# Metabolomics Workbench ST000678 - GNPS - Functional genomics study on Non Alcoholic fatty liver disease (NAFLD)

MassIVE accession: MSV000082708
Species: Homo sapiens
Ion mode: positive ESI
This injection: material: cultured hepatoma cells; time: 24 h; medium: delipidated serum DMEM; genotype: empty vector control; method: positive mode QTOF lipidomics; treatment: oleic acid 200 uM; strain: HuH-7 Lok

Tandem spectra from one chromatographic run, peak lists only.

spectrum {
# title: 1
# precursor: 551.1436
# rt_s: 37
# m/z	intensity
551.1457	11
453.1673	100
}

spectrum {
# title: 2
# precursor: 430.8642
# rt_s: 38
# m/z	intensity
415.2118	4
413.1994	5
297.1330	100
279.1227	20
151.0768	5
133.0647	98
}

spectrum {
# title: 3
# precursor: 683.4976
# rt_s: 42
# m/z	intensity
683.4977	26
453.1691	13
437.1904	11
269.2949	100
}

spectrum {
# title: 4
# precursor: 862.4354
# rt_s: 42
# m/z	intensity
862.4377	39
448.2321	17
432.2383	45
431.2066	26
415.2097	100
297.1332	22
281.1363	5
119.0857	9
}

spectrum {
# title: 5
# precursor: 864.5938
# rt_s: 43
# m/z	intensity
847.5948	11
454.1628	17
453.1682	44
450.2906	13
450.2616	22
450.2364	24
450.1870	11
450.1545	11
449.2432	18
434.2406	22
433.2390	32
433.2146	16
432.2353	42
432.2104	30
431.2170	16
417.2180	56
416.2154	100
415.2150	77
298.1407	12
297.1336	21
279.1237	10
119.0843	11
}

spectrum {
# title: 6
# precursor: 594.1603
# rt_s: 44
# m/z	intensity
594.1619	65
577.1292	100
454.1763	4
180.1484	6
180.1080	5
97.0768	5
}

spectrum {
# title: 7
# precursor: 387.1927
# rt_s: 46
# m/z	intensity
387.1950	100
370.1855	31
331.1304	90
314.1231	26
313.1190	7
275.0670	9
231.0757	5
175.0145	32
}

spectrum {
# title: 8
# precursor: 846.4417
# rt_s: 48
# m/z	intensity
846.4415	17
432.2381	27
415.2114	100
281.1383	7
119.0858	9
}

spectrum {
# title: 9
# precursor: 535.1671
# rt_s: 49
# m/z	intensity
535.1683	28
475.1490	17
453.1666	100
437.1951	10
}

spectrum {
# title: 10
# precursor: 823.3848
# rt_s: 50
# m/z	intensity
823.3740	79
455.1691	16
454.1683	8
453.1686	12
437.1919	100
409.3073	11
409.1728	23
408.3054	12
}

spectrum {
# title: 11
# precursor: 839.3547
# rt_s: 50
# m/z	intensity
839.3552	39
455.1690	6
454.1668	6
453.1657	100
425.2856	8
425.1474	44
424.2867	7
}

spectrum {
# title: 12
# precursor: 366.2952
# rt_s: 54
# m/z	intensity
366.2952	100
349.2741	15
349.2307	1
348.2901	12
331.2631	9
330.3165	21
274.2296	2
238.2520	5
233.1915	2
151.1101	2
91.0550	3
88.1131	31
}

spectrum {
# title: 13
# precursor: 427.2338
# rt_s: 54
# m/z	intensity
427.2338	100
410.3288	5
409.3738	1
409.3196	2
382.2890	1
347.2726	1
195.1339	1
177.1113	1
119.0842	1
59.0632	20
}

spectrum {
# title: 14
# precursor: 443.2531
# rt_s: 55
# m/z	intensity
443.2576	100
426.2432	2
398.2085	4
384.3024	2
383.2316	1
339.0090	1
291.1226	3
147.1203	1
135.0804	3
120.0901	2
119.0854	23
59.0621	25
}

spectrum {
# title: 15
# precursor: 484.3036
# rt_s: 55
# m/z	intensity
484.3076	100
467.3607	27
431.3166	2
421.3383	2
413.3143	2
391.3045	3
279.1807	2
245.2103	5
221.1375	2
201.1816	2
157.1600	3
89.0615	2
88.1127	34
}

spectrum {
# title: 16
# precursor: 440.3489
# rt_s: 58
# m/z	intensity
440.3544	69
423.3327	27
423.2408	93
311.1153	43
201.1840	5
198.9900	80
180.9787	100
119.0837	5
117.0188	4
113.1314	14
101.0221	4
99.0059	9
71.0866	18
59.0622	4
57.0726	12
}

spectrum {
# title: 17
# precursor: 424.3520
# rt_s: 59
# m/z	intensity
424.3512	100
407.3317	31
407.2544	6
407.1582	72
389.3322	3
389.3062	5
375.2193	7
371.2995	6
351.0942	67
343.1886	12
323.2115	5
295.0348	8
294.1574	4
293.1466	12
285.0994	5
283.1637	4
265.1557	12
239.1498	3
231.0857	4
179.1143	4
175.0108	6
59.0623	19
}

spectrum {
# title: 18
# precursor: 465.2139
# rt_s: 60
# m/z	intensity
465.2101	100
448.2150	7
448.1456	2
447.3228	3
430.2834	4
424.1920	2
405.2928	3
405.1882	5
405.1739	4
405.1514	7
405.1406	3
385.2946	12
385.2699	3
361.1798	2
349.0934	6
301.1427	1
293.0425	1
264.2566	1
210.1827	3
175.1162	2
97.0738	2
59.0616	13
}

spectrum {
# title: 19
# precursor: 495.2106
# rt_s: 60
# m/z	intensity
495.2146	100
478.2863	2
478.1984	1
477.3592	1
477.3291	1
477.3123	2
477.2201	2
437.3772	3
437.1941	1
435.1698	4
435.1522	2
185.0747	5
184.0733	19
59.0608	2
}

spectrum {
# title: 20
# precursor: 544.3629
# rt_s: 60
# m/z	intensity
544.3595	100
527.4194	2
527.3903	3
527.2380	1
527.2173	1
527.1948	8
484.2778	4
484.1862	1
484.1722	2
471.1236	9
415.2255	2
415.0530	1
274.2852	1
274.2664	1
266.1563	3
266.0861	2
184.0659	2
102.1288	2
88.1122	17
}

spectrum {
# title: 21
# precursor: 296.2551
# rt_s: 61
# m/z	intensity
296.2543	22
279.1587	20
205.0852	18
149.0231	100
}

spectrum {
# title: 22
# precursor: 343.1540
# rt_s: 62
# m/z	intensity
343.1527	15
326.2666	11
326.1511	4
302.1439	46
301.1523	6
301.1422	4
297.1894	6
269.1846	9
256.1583	7
163.0754	100
129.0697	4
105.0309	23
}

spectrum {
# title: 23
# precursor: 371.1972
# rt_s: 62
# m/z	intensity
371.1993	100
353.3181	7
353.2186	4
336.3003	8
318.2907	5
315.1426	9
315.1290	6
275.2796	6
268.2632	53
259.0773	4
221.1552	4
185.1346	7
175.0200	7
129.0567	5
59.0632	90
}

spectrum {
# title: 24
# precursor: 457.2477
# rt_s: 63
# m/z	intensity
440.2664	100
423.2424	36
337.2024	5
311.1143	18
198.9906	25
180.9791	31
113.1327	5
71.0865	6
}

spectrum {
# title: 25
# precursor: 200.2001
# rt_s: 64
# m/z	intensity
200.1987	100
159.0318	12
158.9949	17
140.0018	20
98.9753	81
88.0780	3
54.9868	6
}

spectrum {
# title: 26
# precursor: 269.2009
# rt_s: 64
# m/z	intensity
269.2000	56
226.1452	100
211.1208	67
183.0901	7
169.0876	4
}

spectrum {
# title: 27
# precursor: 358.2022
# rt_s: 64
# m/z	intensity
358.2015	100
341.2609	4
341.1945	4
341.1705	4
341.0918	88
323.2929	6
323.2491	9
323.1394	4
317.1694	4
313.1397	18
298.1677	4
256.9627	39
214.9526	6
207.1332	5
173.1311	4
149.0209	5
91.0542	8
59.0620	4
}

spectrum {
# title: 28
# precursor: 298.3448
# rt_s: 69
# m/z	intensity
298.3463	100
281.2450	3
281.2125	2
281.1707	5
281.1548	2
280.2617	17
280.2285	1
263.2011	3
262.2450	1
256.9656	3
256.1943	1
225.1024	1
207.0957	2
189.1595	1
186.2215	3
158.1898	4
151.0290	6
150.0275	5
149.0250	3
133.0992	1
58.0685	1
57.0721	1
}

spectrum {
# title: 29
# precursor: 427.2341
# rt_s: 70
# m/z	intensity
427.2343	100
386.0194	2
385.1899	5
382.2932	5
356.2809	2
345.1822	4
329.1082	7
315.1747	18
281.1242	4
184.1656	2
177.1149	3
135.0838	2
119.0827	4
105.0335	2
88.1057	2
60.0663	2
59.0624	33
}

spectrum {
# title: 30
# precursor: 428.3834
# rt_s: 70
# m/z	intensity
428.3832	100
411.1952	2
393.2820	1
393.2417	2
242.2018	1
119.0837	1
88.1123	1
59.0629	25
}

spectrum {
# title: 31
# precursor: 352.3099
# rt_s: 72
# m/z	intensity
352.3084	45
335.2790	100
195.1207	26
133.0846	8
89.0596	7
}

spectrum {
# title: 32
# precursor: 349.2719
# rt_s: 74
# m/z	intensity
332.2635	97
332.1845	13
331.2924	13
331.2509	14
314.2576	19
313.3313	25
313.2539	6
308.1439	12
307.1413	12
267.1883	9
179.1408	9
155.1066	9
149.0251	17
137.0600	29
113.0638	11
95.0892	5
81.0731	6
71.0610	10
59.0624	100
}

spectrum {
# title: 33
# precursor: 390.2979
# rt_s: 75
# m/z	intensity
390.2950	100
373.3004	2
373.2764	3
372.3228	3
372.3039	1
355.2834	6
355.2521	2
332.1502	1
298.2752	18
281.2520	1
254.2572	1
236.1575	1
230.1521	1
220.1636	1
185.1355	1
184.0729	7
180.1223	2
70.0708	1
}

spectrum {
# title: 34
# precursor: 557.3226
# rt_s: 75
# m/z	intensity
557.3227	100
540.4310	15
540.4106	19
497.2128	6
497.1845	2
372.2222	6
371.2303	8
348.2789	3
273.2332	2
246.2093	1
202.1852	7
201.1855	11
185.1865	2
177.1248	2
177.1117	1
143.1145	2
133.0850	3
90.0637	2
89.0625	4
71.0876	3
59.0642	10
57.0754	2
}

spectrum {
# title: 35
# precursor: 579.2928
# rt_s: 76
# m/z	intensity
579.2939	29
562.2773	14
452.1662	4
451.1720	8
395.1024	5
301.1408	100
}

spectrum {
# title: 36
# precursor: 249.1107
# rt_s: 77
# m/z	intensity
151.0719	5
133.0643	100
107.0841	6
105.0687	12
103.0536	6
}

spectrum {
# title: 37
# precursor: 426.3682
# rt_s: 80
# m/z	intensity
426.3679	100
417.8159	1
409.2814	2
409.2051	1
408.3069	2
408.2750	2
391.3409	1
391.3187	2
385.1799	4
381.3180	1
350.3083	1
344.2242	1
333.2829	1
293.1595	1
292.1646	2
291.1628	1
259.1287	2
234.1251	1
134.0673	3
133.0625	3
88.1138	2
59.0634	13
}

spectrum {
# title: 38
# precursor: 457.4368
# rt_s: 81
# m/z	intensity
457.4333	100
440.3627	4
440.3069	7
440.2792	6
423.2297	3
421.3503	3
397.2402	4
352.3236	4
337.2019	5
88.1125	57
74.1006	2
59.0627	8
}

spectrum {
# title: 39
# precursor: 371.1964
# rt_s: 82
# m/z	intensity
371.1960	51
353.3228	100
336.2987	73
335.3173	23
318.2811	15
308.2962	8
300.2775	5
224.1699	4
215.1802	6
214.1797	6
198.1792	4
159.0176	5
145.0982	4
95.0865	8
81.0714	4
67.0553	4
59.0618	9
}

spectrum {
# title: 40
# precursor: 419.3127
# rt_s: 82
# m/z	intensity
410.8010	51
402.3264	63
402.2932	25
401.3097	100
389.2052	12
384.3144	37
384.2950	12
378.1346	24
375.2802	60
374.3239	48
337.1257	34
326.7096	85
318.2000	22
298.9797	22
258.1560	30
221.1349	19
149.0199	61
133.0846	50
129.0875	21
95.0848	12
59.0626	19
57.0737	24
}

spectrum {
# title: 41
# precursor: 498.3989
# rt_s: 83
# m/z	intensity
498.3954	100
481.3680	22
481.3244	1
463.3532	2
372.9777	1
327.2007	21
287.2629	1
283.1660	1
265.1642	1
243.2332	1
239.1409	1
186.0727	1
185.0744	2
184.0716	7
177.1126	5
133.0860	6
89.0597	3
}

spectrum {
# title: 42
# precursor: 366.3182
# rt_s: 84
# m/z	intensity
349.2917	14
349.2702	4
348.2897	53
331.2612	30
279.0920	5
195.1236	6
88.1129	100
}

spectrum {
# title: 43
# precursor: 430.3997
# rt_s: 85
# m/z	intensity
430.3990	100
394.3066	1
392.3131	2
349.2850	1
332.2745	2
310.2385	2
297.2971	2
133.0665	1
60.0668	1
59.0625	26
}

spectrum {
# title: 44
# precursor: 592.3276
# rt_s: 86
# m/z	intensity
592.3311	100
575.4193	6
575.3935	17
575.0961	2
574.4241	2
547.2781	22
532.3124	3
448.2700	2
413.2108	2
413.1927	7
336.2655	5
314.3379	8
314.2144	3
314.2029	2
313.2163	4
293.2446	3
291.2357	2
279.1222	7
248.2032	4
133.0843	4
133.0614	3
119.0842	10
}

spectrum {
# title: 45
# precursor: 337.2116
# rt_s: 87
# m/z	intensity
337.2155	64
319.2192	6
279.0894	5
59.0625	100
}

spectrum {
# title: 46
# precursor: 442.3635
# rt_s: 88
# m/z	intensity
442.3618	100
425.3202	1
424.3607	1
407.2408	2
397.1990	5
384.3047	1
316.1871	1
313.2784	2
263.1311	1
119.0860	1
59.0624	17
}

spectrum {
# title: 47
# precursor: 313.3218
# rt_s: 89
# m/z	intensity
313.3195	100
268.2625	66
239.0712	3
211.1540	3
205.0847	13
149.0227	36
91.0544	33
}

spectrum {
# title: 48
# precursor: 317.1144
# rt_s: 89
# m/z	intensity
317.1133	100
300.1566	1
299.2721	2
275.1872	2
272.2589	1
257.2446	2
256.9900	1
256.9630	5
256.2284	1
254.1965	1
247.0919	1
246.2320	2
197.1248	3
119.0748	2
118.0728	6
117.0700	6
116.0568	1
106.0842	2
92.0558	1
91.0531	2
88.0780	1
86.0950	1
}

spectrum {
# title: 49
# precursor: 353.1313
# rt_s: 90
# m/z	intensity
353.1339	100
336.3005	6
336.2833	3
336.2583	2
335.2988	2
335.2605	1
270.1443	2
270.1021	4
253.1836	2
252.2033	2
252.1848	5
252.1674	2
251.1364	2
145.0977	2
133.0632	3
127.0838	5
121.0957	2
109.0975	2
81.0675	2
75.1081	2
74.0981	4
59.0617	2
}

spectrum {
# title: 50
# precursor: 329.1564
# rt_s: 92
# m/z	intensity
312.2251	11
312.1952	30
311.2936	15
311.2432	30
311.2146	15
297.2387	11
293.2251	11
279.2297	14
269.1998	39
269.1803	14
269.1167	11
253.0059	22
252.9929	34
251.0073	33
187.1149	16
185.0768	12
176.9883	31
174.9903	58
137.0639	23
98.9848	100
59.0639	20
58.0718	12
}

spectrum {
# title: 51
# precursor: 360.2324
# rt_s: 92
# m/z	intensity
360.2348	100
343.2316	6
343.1516	34
342.3144	5
342.2418	4
325.3028	9
325.2610	8
325.2328	8
324.3509	8
301.1401	27
268.2992	22
240.9886	5
240.2650	11
214.9561	4
207.1148	20
163.0746	86
136.1144	11
129.0670	7
119.0867	30
105.0337	19
91.0557	13
88.1125	8
}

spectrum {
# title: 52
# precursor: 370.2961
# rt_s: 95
# m/z	intensity
370.2994	100
353.2671	21
352.3195	29
335.2928	30
317.2826	5
227.1276	92
203.1071	4
165.0892	19
157.1008	30
142.0766	9
133.0857	7
121.0645	14
71.0872	4
}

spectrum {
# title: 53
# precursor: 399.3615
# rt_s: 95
# m/z	intensity
399.3586	63
382.3445	7
382.3045	7
382.2962	4
354.2913	4
338.9640	12
317.1071	21
299.1609	17
296.2952	100
256.9614	16
250.1007	5
199.0793	15
59.0616	9
}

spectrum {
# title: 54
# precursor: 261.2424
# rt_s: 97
# m/z	intensity
244.1821	11
244.1259	45
233.0743	22
201.1581	20
201.0921	26
201.0340	10
200.9690	15
200.0287	10
191.1399	40
191.0785	10
160.0388	68
160.0002	36
158.9945	9
145.1038	13
140.9997	24
140.0005	9
99.9777	27
98.9752	100
88.1123	10
57.0724	27
}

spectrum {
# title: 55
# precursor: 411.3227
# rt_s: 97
# m/z	intensity
411.3173	100
394.3167	6
370.2274	4
366.9500	1
352.2212	4
351.2220	11
308.1451	2
306.2095	2
293.1779	15
293.1666	2
286.1595	2
277.1433	3
253.1624	3
207.0804	1
197.1517	2
132.1391	3
59.0626	20
}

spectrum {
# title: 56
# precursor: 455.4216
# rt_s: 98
# m/z	intensity
455.4178	100
453.7956	2
437.3492	3
437.2803	21
420.3149	11
414.2650	5
402.3110	6
395.1734	3
394.2468	6
373.1949	2
368.3126	3
350.3047	35
335.1610	2
314.2767	38
313.2726	7
293.1833	5
240.2349	2
177.1287	2
88.1136	40
88.0763	2
81.0683	2
59.0626	9
}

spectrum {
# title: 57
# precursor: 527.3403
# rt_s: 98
# m/z	intensity
527.3360	100
510.4080	5
509.4062	2
406.2738	22
376.3125	2
230.2269	1
126.0372	2
122.0707	19
}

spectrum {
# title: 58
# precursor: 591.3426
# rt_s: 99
# m/z	intensity
591.3457	100
589.5091	2
589.4440	6
574.4359	2
574.4089	6
533.3470	3
531.4382	2
531.2020	3
487.1909	1
373.2099	1
313.3213	1
313.2189	1
313.2085	3
301.1461	3
282.2869	1
248.2104	1
133.0846	1
59.0632	7
}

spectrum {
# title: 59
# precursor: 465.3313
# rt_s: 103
# m/z	intensity
465.3307	100
430.2723	2
405.2068	2
349.2359	1
344.0185	1
339.2905	2
325.2865	3
301.1357	1
237.1658	1
235.1455	4
220.1238	2
59.0629	24
}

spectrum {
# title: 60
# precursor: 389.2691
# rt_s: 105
# m/z	intensity
372.3242	51
372.2980	19
372.2041	77
371.2927	100
371.2720	19
354.1877	6
353.2825	6
345.0233	44
306.1449	29
287.2046	23
286.0910	11
279.1614	6
263.0343	11
259.2027	22
173.1271	13
167.0261	13
149.0214	50
111.1010	7
109.0988	14
71.0911	8
59.0622	42
57.0727	8
}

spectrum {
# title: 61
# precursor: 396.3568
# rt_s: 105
# m/z	intensity
379.3546	32
379.3259	85
379.2116	32
378.3245	32
378.2797	32
378.2516	42
361.3114	47
361.3038	31
361.2382	41
361.1721	73
336.2441	30
319.2964	29
309.1900	38
295.1988	37
295.1840	56
294.1867	28
277.1988	73
266.2891	27
189.1738	23
149.0266	30
88.1095	44
59.0643	100
}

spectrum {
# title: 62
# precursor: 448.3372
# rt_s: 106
# m/z	intensity
448.3313	42
439.8293	6
431.2560	100
413.2944	9
389.2668	5
348.7235	18
340.2183	8
340.2012	8
319.1892	8
305.1174	22
305.1035	8
283.1717	4
281.1744	8
281.1601	17
199.0521	8
177.1124	5
155.0227	6
133.0869	13
89.0603	5
88.1126	4
}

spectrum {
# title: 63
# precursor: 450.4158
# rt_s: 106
# m/z	intensity
450.4124	100
433.3329	36
433.2657	51
433.2407	34
433.2077	17
433.1437	27
415.3142	22
397.3041	11
390.2225	7
390.1096	5
369.3162	21
307.1107	10
297.1439	6
283.1611	12
245.2283	6
228.2024	4
149.0259	8
97.0756	5
88.1107	49
60.0839	7
59.0698	8
59.0627	13
}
